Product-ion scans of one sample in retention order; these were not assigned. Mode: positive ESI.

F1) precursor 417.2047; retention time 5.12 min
[138.053]=889|[144.080]=9999|[156.081]=1926|[160.078]=710|[170.096]=1131|[182.101]=772|[222.126]=827|[235.120]=866|[237.095]=780|[250.144]=726|[254.119]=733|[307.139]=1061|[356.150]=1693|[385.167]=858

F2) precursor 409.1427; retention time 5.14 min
[181.077]=2468|[182.083]=2163|[235.088]=1474|[258.102]=1666|[259.087]=1459|[263.083]=1506|[277.098]=9999|[278.097]=2228|[289.097]=1940|[303.118]=1587|[313.095]=2084|[363.134]=3012|[381.144]=4487|[391.131]=3620

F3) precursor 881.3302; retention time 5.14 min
[331.111]=731|[349.116]=1379|[363.132]=1280|[365.112]=855|[377.107]=1332|[383.124]=1213|[391.126]=1669|[392.133]=1011|[397.177]=886|[409.138]=2026|[423.153]=876|[441.163]=9999|[442.169]=2514|[443.173]=746

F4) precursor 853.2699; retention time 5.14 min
[165.048]=2309|[265.074]=2580|[283.075]=2654|[290.105]=2162|[359.109]=2408|[363.132]=1647|[377.113]=4619|[378.115]=2113|[391.126]=9999|[392.133]=4250|[409.132]=6020|[410.135]=2925|[691.202]=3711|[853.265]=1744

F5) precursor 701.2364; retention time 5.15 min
[247.118]=2202|[274.111]=1683|[306.172]=1554|[315.114]=1839|[316.118]=1814|[317.128]=2020|[319.137]=1736|[320.154]=2073|[333.119]=1632|[348.143]=3781|[349.141]=2746|[527.174]=2280|[655.228]=2978|[701.235]=9999

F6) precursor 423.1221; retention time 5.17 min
[181.077]=3479|[182.085]=3213|[206.085]=4379|[209.071]=2773|[245.109]=3564|[261.065]=2859|[289.060]=8564|[289.098]=3296|[290.068]=2700|[319.104]=2517|[373.076]=3650|[379.129]=2944|[405.107]=9999|[406.111]=2773

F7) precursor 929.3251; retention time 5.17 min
[165.055]=2956|[276.106]=2712|[335.133]=2529|[394.128]=2500|[474.116]=9999|[475.113]=3247|[477.133]=8720|[484.175]=3476|[506.144]=2744|[694.251]=4726|[749.261]=2942|[767.269]=3154|[856.301]=3293|[929.321]=5546

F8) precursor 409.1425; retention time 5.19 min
[180.069]=4043|[181.074]=3235|[182.085]=9999|[258.098]=2678|[268.099]=2502|[285.099]=2469|[289.060]=2656|[289.098]=3596|[313.096]=6513|[315.111]=2634|[363.133]=2546|[381.144]=3955|[391.128]=5385|[392.136]=3147

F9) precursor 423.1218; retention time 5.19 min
[165.054]=5161|[180.069]=4577|[182.086]=3982|[209.070]=3747|[255.092]=4951|[273.103]=3759|[289.060]=5956|[289.097]=4392|[359.103]=4118|[373.079]=5522|[377.113]=5014|[397.137]=4331|[405.111]=9999|[407.121]=3908

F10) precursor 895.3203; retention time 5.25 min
[163.037]=487|[331.106]=389|[345.122]=1128|[363.134]=2073|[364.135]=905|[377.150]=737|[391.126]=601|[395.159]=716|[409.141]=1059|[410.144]=489|[423.156]=506|[441.165]=9999|[442.169]=3186|[443.172]=680

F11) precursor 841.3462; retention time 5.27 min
[139.040]=848|[144.080]=1833|[170.094]=726|[183.066]=514|[187.135]=477|[340.152]=1251|[341.154]=758|[352.152]=1653|[353.155]=848|[369.182]=2342|[370.175]=859|[387.191]=9999|[388.193]=2856|[389.192]=493

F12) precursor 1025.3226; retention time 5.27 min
[307.069]=422|[339.097]=555|[359.102]=1650|[360.105]=401|[377.113]=4074|[378.115]=1233|[391.129]=5156|[392.131]=1274|[409.140]=8588|[410.142]=2365|[411.143]=399|[571.192]=9999|[572.195]=3425|[573.195]=689

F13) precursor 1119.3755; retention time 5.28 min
[227.082]=436|[307.070]=438|[339.097]=574|[359.101]=654|[360.105]=377|[377.113]=3220|[378.114]=812|[391.129]=3950|[392.131]=961|[409.140]=8256|[410.143]=1771|[571.192]=9999|[572.197]=3051|[573.198]=644

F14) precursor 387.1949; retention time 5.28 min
[139.040]=3029|[143.073]=760|[144.081]=9999|[145.082]=683|[151.040]=495|[168.080]=718|[170.098]=583|[194.097]=528|[264.100]=506|[280.132]=572|[340.153]=616|[341.156]=492|[352.155]=1531|[353.159]=503

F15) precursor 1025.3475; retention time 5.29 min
[209.073]=586|[289.063]=563|[359.104]=1764|[377.113]=3862|[378.117]=908|[391.129]=5991|[392.131]=1476|[409.139]=9359|[410.141]=2093|[411.149]=608|[553.183]=582|[571.191]=9999|[572.195]=3159|[573.196]=679

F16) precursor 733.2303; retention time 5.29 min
[163.040]=7875|[165.055]=1982|[289.062]=1533|[307.076]=1235|[321.088]=1350|[359.103]=3703|[363.133]=1623|[373.120]=958|[377.114]=5209|[378.117]=1027|[391.129]=9999|[392.132]=2058|[409.140]=9794|[410.142]=2370

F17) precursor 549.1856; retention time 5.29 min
[97.026]=1493|[99.046]=1633|[103.040]=4882|[109.032]=1617|[127.039]=5600|[145.051]=4665|[151.041]=9999|[152.044]=1260|[164.058]=1213|[165.056]=8598|[183.070]=1197|[187.058]=1415|[193.046]=2162|[211.056]=1384

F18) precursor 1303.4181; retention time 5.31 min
[163.040]=2600|[307.078]=1114|[359.105]=627|[373.123]=847|[377.113]=2071|[391.128]=4404|[392.132]=1346|[409.140]=9999|[410.142]=2210|[571.188]=1439|[715.214]=662|[733.224]=8647|[734.226]=4016|[735.241]=1369

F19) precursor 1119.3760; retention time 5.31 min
[165.052]=1678|[209.073]=1086|[339.097]=1185|[363.130]=1326|[377.113]=2890|[378.117]=1820|[391.131]=5019|[392.127]=1340|[409.138]=7123|[410.139]=4145|[412.150]=1072|[539.168]=1044|[571.194]=9999|[572.197]=2298

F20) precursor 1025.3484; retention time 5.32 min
[289.059]=1048|[307.076]=1230|[339.095]=1144|[359.105]=1732|[377.112]=4758|[391.129]=7402|[392.124]=1069|[409.140]=8373|[410.143]=3059|[457.156]=995|[540.163]=813|[571.191]=9999|[572.193]=2898|[573.193]=1561

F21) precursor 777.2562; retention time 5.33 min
[147.044]=1310|[165.055]=2140|[175.039]=4340|[207.066]=9999|[289.058]=1639|[289.095]=1514|[351.109]=1272|[359.104]=3862|[360.105]=1284|[377.114]=4165|[391.128]=8827|[392.133]=2522|[409.139]=9008|[410.142]=2264

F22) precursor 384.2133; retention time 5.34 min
[100.113]=2824|[130.066]=3603|[132.092]=2978|[144.082]=8681|[156.079]=2571|[170.096]=9154|[182.100]=2707|[221.109]=3232|[249.141]=3857|[250.145]=2352|[251.156]=9999|[252.153]=2352|[267.149]=2571|[291.150]=2318

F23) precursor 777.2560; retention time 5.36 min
[165.058]=2842|[175.037]=2610|[207.066]=8681|[208.070]=2595|[351.108]=1957|[359.099]=2189|[363.134]=2029|[377.110]=4130|[378.117]=2420|[391.127]=9999|[392.130]=1971|[409.140]=9770|[410.142]=3174|[571.197]=2362

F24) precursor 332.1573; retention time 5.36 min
[143.074]=2863|[144.084]=2915|[164.071]=2873|[165.075]=2163|[167.083]=2206|[260.094]=1400|[275.116]=1368|[277.094]=2195|[278.104]=2142|[291.113]=1835|[292.118]=1357|[303.114]=3669|[307.144]=9999|[308.146]=2142

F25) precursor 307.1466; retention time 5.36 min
[115.055]=633|[117.070]=1238|[127.056]=490|[143.074]=1204|[144.000]=204|[144.081]=9999|[145.085]=1354|[154.106]=224|[155.060]=452|[156.115]=211|[164.074]=456

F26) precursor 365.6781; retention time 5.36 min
[95.062]=6562|[144.082]=3571|[154.066]=3481|[156.083]=3847|[164.072]=6440|[166.087]=4182|[168.080]=3786|[170.096]=6689|[178.084]=3650|[190.085]=3527|[247.091]=3130|[260.142]=5175|[263.118]=9999|[264.122]=5971

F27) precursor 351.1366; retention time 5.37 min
[219.092]=1004|[221.107]=788|[232.099]=778|[247.123]=7402|[248.128]=3596|[252.091]=818|[263.118]=1778|[276.088]=1656|[291.114]=9999|[292.117]=3657|[293.123]=848|[307.142]=2157|[308.145]=778|[351.133]=2788

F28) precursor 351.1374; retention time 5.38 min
[144.082]=1311|[146.061]=1846|[219.093]=779|[220.098]=900|[232.098]=685|[245.111]=721|[247.123]=6039|[248.129]=2234|[252.088]=841|[263.120]=964|[276.088]=731|[291.113]=9999|[292.118]=2239|[307.144]=1786

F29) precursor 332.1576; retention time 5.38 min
[143.074]=2907|[144.080]=1149|[164.070]=3159|[165.073]=1205|[232.100]=2729|[260.093]=2196|[261.105]=3681|[273.104]=1290|[275.118]=4541|[277.096]=1738|[288.092]=1345|[303.111]=9999|[307.143]=6869|[308.148]=2505

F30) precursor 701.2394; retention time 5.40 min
[234.115]=1766|[260.131]=1340|[261.135]=1482|[315.113]=1987|[319.144]=3020|[320.148]=2092|[333.121]=1510|[334.133]=1881|[348.144]=3354|[527.179]=1432|[655.227]=3579|[656.237]=2029|[683.216]=1382|[701.234]=9999

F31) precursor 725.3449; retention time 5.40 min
[182.083]=2217|[208.096]=464|[251.100]=467|[253.118]=2597|[254.125]=572|[279.096]=895|[280.082]=1432|[281.084]=568|[297.109]=9999|[298.110]=1444

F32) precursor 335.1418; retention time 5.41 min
[118.058]=2099|[143.075]=1527|[144.080]=3054|[164.072]=3034|[233.109]=2900|[259.083]=1832|[260.095]=5878|[261.100]=6352|[273.103]=1565|[275.116]=2328|[293.118]=1794|[303.111]=9999|[307.141]=2175|[335.138]=1889

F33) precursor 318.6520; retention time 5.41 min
[108.080]=2961|[143.075]=9384|[154.074]=5634|[164.074]=8857|[165.078]=3071|[167.084]=6098|[183.073]=3991|[190.085]=5087|[191.093]=3662|[198.084]=6733|[234.079]=2785|[293.125]=4780|[307.144]=9999|[308.147]=3574

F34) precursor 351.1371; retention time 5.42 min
[95.061]=954|[115.056]=1129|[117.072]=947|[118.066]=5439|[143.071]=1814|[144.081]=5170|[146.060]=9999|[156.081]=1092|[164.072]=1595|[167.076]=1070|[170.059]=1645|[188.071]=4719|[208.100]=947|[291.114]=1420

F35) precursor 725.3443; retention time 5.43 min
[167.060]=261|[182.081]=2514|[208.099]=598|[209.100]=240|[251.104]=363|[253.118]=3103|[254.123]=355|[279.097]=1021|[280.082]=1290|[281.086]=345|[297.107]=9999|[298.111]=2108|[299.111]=368|[725.338]=509

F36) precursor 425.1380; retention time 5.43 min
[165.056]=4472|[180.070]=2976|[226.068]=3569|[233.071]=2910|[261.063]=3093|[263.079]=2829|[289.061]=9999|[289.098]=3142|[303.113]=3093|[321.091]=2993|[359.103]=3864|[379.129]=4968|[391.131]=4785|[397.138]=4079

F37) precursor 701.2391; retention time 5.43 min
[144.083]=5961|[236.138]=2934|[261.136]=2722|[317.123]=2676|[319.145]=2512|[333.130]=3896|[335.135]=2888|[348.145]=3967|[349.152]=9130|[350.160]=2722|[529.194]=6103|[655.229]=5117|[656.236]=3098|[701.240]=9999

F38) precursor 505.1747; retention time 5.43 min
[164.071]=8056|[165.075]=976|[190.083]=1601|[192.104]=1266|[217.097]=945|[218.083]=1462|[233.089]=992|[235.107]=9999|[236.111]=3049|[247.088]=848|[261.089]=925|[262.071]=1504|[279.097]=5551|[280.099]=842

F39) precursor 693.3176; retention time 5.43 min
[164.067]=2541|[182.079]=3303|[235.106]=5131|[237.126]=2387|[253.114]=1876|[261.084]=2140|[262.069]=2619|[276.083]=2015|[279.098]=9999|[280.102]=2062|[281.108]=1891|[293.111]=3488|[297.106]=4992|[336.154]=6757

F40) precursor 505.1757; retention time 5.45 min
[164.071]=6576|[165.075]=1106|[166.084]=784|[182.081]=882|[190.085]=1315|[218.080]=850|[233.094]=751|[234.084]=767|[235.108]=9999|[236.112]=2290|[262.074]=1359|[279.098]=5341|[385.165]=707|[473.142]=806

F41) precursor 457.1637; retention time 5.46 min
[180.069]=7006|[181.050]=2859|[182.086]=3818|[198.085]=2976|[226.077]=7426|[231.089]=2514|[287.079]=2976|[289.061]=5009|[290.067]=2878|[317.125]=4011|[329.090]=2937|[361.118]=2783|[375.094]=3147|[389.109]=9999

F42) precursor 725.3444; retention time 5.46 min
[170.096]=223|[182.081]=3525|[183.084]=327|[208.095]=503|[251.105]=415|[253.117]=2047|[254.122]=396|[279.096]=1141|[280.082]=1786|[281.085]=550|[281.113]=403|[297.108]=9999|[298.111]=1351|[325.136]=250

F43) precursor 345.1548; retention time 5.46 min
[103.055]=5493|[104.058]=1937|[105.073]=1680|[107.048]=2114|[131.048]=3220|[138.057]=1798|[144.078]=1680|[164.072]=3398|[166.051]=1600|[166.085]=4860|[171.091]=1581|[196.098]=9999|[197.097]=3142|[345.153]=2510

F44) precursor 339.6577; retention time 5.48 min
[117.062]=1268|[143.073]=2981|[144.081]=7270|[154.077]=1481|[156.081]=1490|[164.072]=5829|[233.108]=1374|[275.121]=1975|[277.096]=2905|[307.145]=9999|[308.150]=2275|[309.159]=2101|[337.153]=1675|[338.156]=1307

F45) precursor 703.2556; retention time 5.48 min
[144.082]=4809|[170.093]=3169|[171.096]=1319|[206.078]=1319|[249.129]=1479|[261.133]=1380|[291.148]=1776|[318.125]=1443|[331.134]=1380|[349.151]=4487|[350.163]=1825|[511.183]=1653|[529.196]=3318|[703.248]=9999

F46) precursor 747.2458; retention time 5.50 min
[145.028]=1920|[165.054]=1985|[177.055]=8817|[178.058]=1271|[321.091]=1667|[359.103]=3308|[363.135]=1302|[373.116]=1534|[377.114]=4506|[391.128]=9262|[392.132]=2023|[409.138]=9999|[410.142]=1970|[747.239]=1249

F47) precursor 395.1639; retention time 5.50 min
[184.115]=477|[220.102]=681|[247.123]=5537|[248.130]=3340|[249.132]=644|[275.119]=2156|[276.117]=605|[291.112]=580|[292.120]=466|[307.143]=1848|[308.148]=471|[335.140]=9999|[336.141]=2261|[337.118]=762

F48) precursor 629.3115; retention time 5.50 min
[111.080]=2995|[113.060]=3308|[144.081]=2995|[151.075]=7050|[165.054]=2873|[193.087]=6664|[211.096]=8817|[238.138]=3332|[240.122]=2995|[266.139]=2656|[268.155]=2729|[284.145]=2827|[611.294]=4660|[629.309]=9999

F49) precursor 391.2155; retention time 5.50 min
[97.078]=1898|[114.101]=2080|[114.129]=1898|[144.079]=3020|[166.089]=2080|[177.102]=1971|[181.076]=3291|[230.098]=1518|[245.106]=1537|[247.124]=9999|[248.133]=3852|[275.116]=3398|[307.144]=4375|[335.139]=8988

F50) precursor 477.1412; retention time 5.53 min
[128.016]=690|[163.041]=1802|[172.997]=604|[187.024]=669|[218.997]=787|[226.079]=615|[297.097]=647|[315.112]=604|[347.075]=2859|[348.077]=1338|[363.706]=755|[370.156]=604|[381.053]=842|[477.134]=9999

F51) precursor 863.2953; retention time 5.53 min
[163.039]=653|[290.104]=672|[359.107]=750|[363.133]=1416|[377.110]=1086|[381.144]=1261|[382.155]=640|[391.128]=4668|[392.137]=944|[405.148]=724|[409.139]=9999|[410.142]=3386|[423.155]=846|[425.137]=1273

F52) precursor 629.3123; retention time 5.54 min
[105.072]=2290|[109.064]=4162|[111.081]=3679|[141.055]=2866|[144.082]=2447|[151.075]=7421|[179.070]=3454|[183.103]=2920|[193.087]=8861|[194.093]=3259|[211.095]=7397|[286.162]=3991|[583.300]=2578|[629.306]=9999

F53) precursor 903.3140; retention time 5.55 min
[173.021]=3542|[205.047]=527|[329.090]=809|[361.083]=738|[399.093]=3947|[400.096]=859|[401.143]=564|[403.122]=1167|[431.121]=4440|[432.123]=554|[445.136]=1062|[463.147]=9999|[464.147]=3098|[465.155]=751

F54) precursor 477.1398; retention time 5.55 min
[164.070]=1966|[176.070]=1892|[182.082]=1484|[190.087]=3469|[191.096]=1837|[205.073]=1688|[208.097]=4006|[209.108]=2301|[222.076]=2505|[234.082]=2301|[235.088]=1930|[252.085]=9999|[253.076]=2041|[477.136]=1985

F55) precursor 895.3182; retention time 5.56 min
[165.055]=2494|[341.090]=2021|[359.092]=2309|[373.129]=2152|[377.111]=3647|[378.118]=1969|[391.132]=6454|[405.146]=2939|[409.138]=9999|[410.143]=2179|[423.155]=9555|[424.155]=2651|[425.130]=2021|[441.163]=3017

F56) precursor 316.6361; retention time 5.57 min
[143.073]=9999|[144.078]=3364|[164.070]=4021|[165.077]=2541|[176.073]=3181|[189.080]=7182|[190.082]=3637|[204.078]=2632|[212.081]=3584|[219.097]=2376|[237.096]=2340|[277.098]=5522|[293.128]=4387|[307.144]=8920

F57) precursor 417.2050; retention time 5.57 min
[144.081]=9999|[172.096]=2230|[182.097]=1775|[196.078]=1487|[199.086]=1678|[208.112]=2146|[233.080]=1499|[234.091]=1991|[239.117]=3645|[240.116]=1487|[262.124]=2314|[290.115]=3430|[335.140]=1522|[385.179]=2002

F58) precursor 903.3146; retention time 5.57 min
[173.020]=3257|[187.031]=677|[205.047]=889|[329.090]=787|[361.080]=724|[387.132]=999|[399.095]=4689|[400.101]=1605|[401.144]=842|[403.125]=912|[431.122]=5649|[432.123]=1621|[463.148]=9999|[464.148]=2566

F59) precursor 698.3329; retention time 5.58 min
[164.070]=205|[182.080]=341|[208.098]=1147|[240.086]=1087|[241.092]=215|[254.100]=307|[258.126]=237|[270.097]=9999|[271.099]=1376|[525.172]=241|[698.326]=329

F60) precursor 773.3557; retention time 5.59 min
[109.028]=443|[141.055]=7201|[142.058]=630|[151.039]=315|[151.078]=438|[161.062]=246|[165.053]=276|[179.070]=558|[211.097]=9999|[212.099]=1958|[213.102]=256|[266.137]=229|[373.150]=317|[401.205]=453

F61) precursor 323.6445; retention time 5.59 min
[143.073]=2805|[144.081]=2846|[163.038]=2290|[164.072]=5966|[178.080]=1334|[210.116]=1355|[232.100]=2269|[233.106]=2406|[261.100]=1471|[277.095]=3803|[291.114]=3623|[292.114]=1313|[307.143]=9999|[308.145]=1291

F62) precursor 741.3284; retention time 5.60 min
[141.054]=1075|[179.070]=4448|[180.102]=7743|[181.105]=1402|[194.118]=1146|[208.097]=5346|[211.095]=1315|[212.127]=1199|[222.112]=1678|[240.123]=9999|[241.126]=1501|[304.131]=1057|[322.143]=5898|[741.323]=1083

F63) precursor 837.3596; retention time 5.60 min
[141.056]=1987|[211.102]=3642|[235.106]=2761|[237.121]=2624|[279.097]=3899|[293.148]=1942|[307.146]=2246|[378.180]=6039|[379.181]=2018|[421.224]=2671|[561.270]=2442|[793.366]=9999|[794.364]=5263|[795.375]=2489

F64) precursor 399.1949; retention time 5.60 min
[139.041]=1963|[144.080]=9999|[170.097]=1977|[180.083]=1593|[182.087]=2318|[185.104]=1821|[210.089]=2091|[220.116]=1935|[235.086]=4865|[238.085]=2005|[251.148]=1565|[263.082]=2802|[352.159]=2234|[367.163]=1608

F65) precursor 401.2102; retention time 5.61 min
[139.039]=1234|[144.081]=9999|[145.085]=1050|[168.081]=508|[170.097]=664|[223.121]=447|[267.149]=438|[281.130]=452|[308.129]=501|[340.154]=586|[352.155]=696|[369.178]=481|[383.197]=472|[401.205]=488

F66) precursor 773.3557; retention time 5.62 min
[111.082]=1184|[127.041]=1077|[141.056]=9472|[151.076]=1148|[208.098]=993|[211.096]=9999|[212.102]=1017|[222.114]=1328|[256.116]=969|[267.141]=1041|[281.163]=1017|[384.173]=1196|[409.131]=1064|[773.347]=1518

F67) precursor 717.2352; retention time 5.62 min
[147.045]=4968|[148.056]=2629|[165.055]=3779|[289.059]=1581|[315.180]=2032|[359.111]=1909|[377.110]=3593|[378.124]=1560|[391.127]=9999|[392.129]=2588|[403.208]=1437|[409.141]=5932|[410.148]=3203|[701.334]=1950

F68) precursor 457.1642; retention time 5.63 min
[180.069]=5551|[181.074]=3366|[209.069]=3488|[240.086]=2428|[273.107]=2490|[289.059]=7284|[301.093]=2510|[321.087]=2693|[330.101]=2978|[361.115]=3652|[389.111]=5532|[390.119]=2448|[417.144]=2428|[421.136]=9999

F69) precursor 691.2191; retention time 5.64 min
[121.029]=2551|[165.058]=2486|[279.097]=4538|[280.082]=5375|[290.069]=2389|[293.112]=5004|[298.089]=3464|[313.097]=2291|[336.151]=4897|[359.101]=3051|[377.113]=3669|[391.126]=9999|[392.134]=3203|[409.138]=9164

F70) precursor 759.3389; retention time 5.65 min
[141.054]=7074|[179.073]=3537|[208.098]=4770|[211.097]=7734|[212.106]=2107|[222.111]=2246|[223.110]=1730|[240.123]=9999|[241.126]=3300|[266.114]=1710|[328.137]=1849|[340.153]=2226|[391.123]=1828|[759.345]=1888

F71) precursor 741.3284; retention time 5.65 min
[141.055]=1736|[179.071]=972|[180.102]=2038|[182.082]=1029|[196.096]=2871|[208.098]=1588|[211.095]=1614|[240.123]=3547|[267.133]=2380|[293.112]=1066|[294.097]=1232|[311.124]=9999|[312.125]=2295|[741.324]=707

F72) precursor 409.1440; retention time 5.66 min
[165.054]=3637|[181.077]=2407|[235.086]=2297|[263.082]=3977|[276.103]=3027|[289.061]=2361|[289.095]=2090|[333.124]=9999|[334.127]=1764|[336.124]=3964|[359.101]=1800|[363.134]=4809|[381.146]=3916|[391.127]=3481

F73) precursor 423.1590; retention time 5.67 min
[165.056]=5805|[179.068]=8251|[180.070]=5751|[181.074]=7177|[269.108]=4543|[270.111]=7416|[287.078]=5029|[289.061]=9999|[289.096]=5053|[295.088]=4865|[329.126]=7743|[377.146]=5136|[395.158]=6342|[405.142]=8549

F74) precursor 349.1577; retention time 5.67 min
[143.073]=3349|[144.081]=9999|[145.085]=2136|[167.074]=2136|[169.080]=2204|[170.094]=3008|[178.086]=3161|[195.093]=2085|[235.123]=2119|[236.122]=2051|[249.142]=2170|[264.161]=2375|[328.114]=2016|[342.144]=2051

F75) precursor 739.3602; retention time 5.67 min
[164.071]=345|[180.101]=652|[182.081]=972|[196.097]=2103|[208.097]=502|[211.098]=487|[222.113]=342|[240.122]=819|[267.134]=2357|[293.111]=622|[294.097]=1211|[311.124]=9999|[312.113]=3071|[313.115]=348

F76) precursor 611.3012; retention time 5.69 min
[105.071]=941|[115.057]=421|[117.071]=1166|[133.065]=1373|[144.081]=781|[161.061]=520|[165.055]=798|[193.086]=9999|[194.091]=2116|[211.098]=561|[240.122]=728|[254.142]=663|[401.205]=476|[611.295]=1553

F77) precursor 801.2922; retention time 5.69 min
[247.122]=2359|[248.124]=1161|[253.112]=1174|[259.127]=1401|[260.124]=1748|[279.094]=1329|[306.135]=1354|[334.129]=2741|[340.150]=1461|[347.135]=1533|[348.143]=3257|[349.150]=1533|[401.208]=2597|[801.283]=9999

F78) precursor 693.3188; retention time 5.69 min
[164.071]=3278|[178.086]=1653|[235.107]=2293|[249.128]=1510|[261.084]=1330|[270.099]=1335|[279.098]=9999|[280.088]=2074|[292.165]=1599|[293.110]=3213|[308.114]=1312|[336.151]=2732|[337.149]=1379|[351.155]=1429

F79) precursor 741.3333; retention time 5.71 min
[141.055]=685|[164.069]=748|[179.070]=722|[180.102]=1338|[182.081]=3393|[193.087]=898|[196.098]=901|[208.097]=1268|[211.097]=1548|[240.123]=3940|[267.133]=856|[311.123]=3413|[312.108]=9999|[313.110]=1936

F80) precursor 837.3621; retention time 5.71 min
[164.071]=2475|[165.074]=359|[170.096]=348|[180.103]=307|[190.086]=444|[235.108]=2458|[236.108]=599|[237.124]=312|[261.088]=616|[262.070]=1181|[279.098]=9999|[280.102]=1363|[281.113]=1074|[793.338]=281

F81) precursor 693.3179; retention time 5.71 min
[164.071]=2815|[233.092]=830|[235.106]=2514|[249.124]=1560|[262.072]=1594|[276.087]=742|[279.097]=9999|[280.090]=1699|[292.165]=1437|[293.112]=1911|[294.107]=1100|[297.107]=1455|[298.094]=695|[336.154]=2644

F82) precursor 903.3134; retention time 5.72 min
[152.104]=892|[174.024]=1189|[205.049]=1100|[211.092]=3210|[211.112]=951|[222.108]=965|[303.073]=2512|[323.063]=981|[361.072]=1709|[387.139]=1545|[399.092]=2080|[431.118]=1798|[463.148]=9999|[464.149]=3759

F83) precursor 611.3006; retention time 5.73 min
[117.070]=1448|[133.065]=1933|[144.081]=1155|[151.074]=1258|[179.071]=1516|[193.086]=9999|[194.090]=1618|[211.096]=1699|[229.106]=1155|[240.120]=1413|[254.141]=1980|[268.157]=1774|[322.142]=1716|[611.297]=1516

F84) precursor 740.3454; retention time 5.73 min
[130.049]=384|[164.068]=771|[180.105]=456|[182.081]=3222|[183.084]=639|[193.087]=507|[196.096]=668|[240.122]=1586|[267.131]=600|[311.123]=1374|[312.107]=9999|[313.112]=1833|[326.122]=1551|[327.129]=381

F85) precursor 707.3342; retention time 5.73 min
[144.077]=449|[164.071]=4550|[166.087]=450|[190.088]=437|[233.095]=486|[235.108]=2654|[236.109]=576|[237.122]=518|[261.086]=906|[262.071]=1421|[279.098]=9999|[280.101]=1700|[281.108]=489|[294.096]=1954

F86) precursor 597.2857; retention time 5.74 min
[144.080]=1127|[165.053]=1722|[179.071]=5175|[180.101]=2057|[193.085]=2041|[208.098]=4179|[211.092]=1518|[222.114]=2473|[226.109]=3549|[240.122]=9999|[241.125]=1273|[258.132]=1208|[340.152]=1388|[352.153]=1127

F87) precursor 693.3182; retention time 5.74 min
[164.072]=4580|[208.095]=1799|[235.107]=1777|[249.124]=1719|[253.118]=2141|[270.098]=7275|[279.097]=9999|[280.082]=2462|[293.112]=4580|[294.096]=2702|[297.106]=4494|[298.093]=2082|[336.154]=4274|[337.138]=3037

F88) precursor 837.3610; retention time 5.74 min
[164.071]=3691|[170.097]=842|[190.089]=941|[235.108]=4301|[236.096]=875|[237.121]=991|[261.090]=1205|[262.072]=2956|[279.098]=9999|[280.082]=3674|[281.106]=1156|[282.091]=768|[294.096]=1272|[431.121]=1321

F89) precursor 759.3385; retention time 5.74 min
[141.055]=3696|[144.080]=1211|[179.070]=3117|[180.101]=1510|[190.085]=1527|[208.097]=2247|[211.097]=5410|[212.100]=1220|[222.113]=2318|[240.122]=9999|[241.125]=904|[569.146]=869|[743.210]=957|[759.335]=983

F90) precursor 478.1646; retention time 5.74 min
[192.067]=3491|[219.093]=4838|[247.086]=9325|[248.089]=5712|[252.088]=9999|[259.085]=3442|[263.078]=2993|[288.114]=3840|[291.073]=3740|[294.101]=3042|[312.116]=2942|[402.143]=5458|[403.150]=3042|[446.136]=5937

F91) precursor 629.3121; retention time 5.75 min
[105.071]=3977|[109.066]=8656|[111.081]=5302|[133.065]=5073|[141.055]=3357|[144.082]=2768|[151.076]=8529|[179.071]=5576|[183.101]=3191|[193.086]=9999|[211.097]=5912|[238.143]=2756|[597.283]=3293|[629.308]=6093

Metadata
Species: Psychotria acuminata
Acquired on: impact
Preparation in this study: Plant extracts analysed at 10x, 20x or 100x dilution by LC-MS/MS on a Bruker impact QTOF.
Study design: Leaf extracts of several Rubiaceae species (Psychotria, Palicourea, Coussarea) were profiled by LC-MS for metabolite comparison across species. Samples were run at different dilutions with several biological replicates per species.
Dose: 10x dilution
Material: plant extract
Data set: Psychotria Plant Extracts
MassIVE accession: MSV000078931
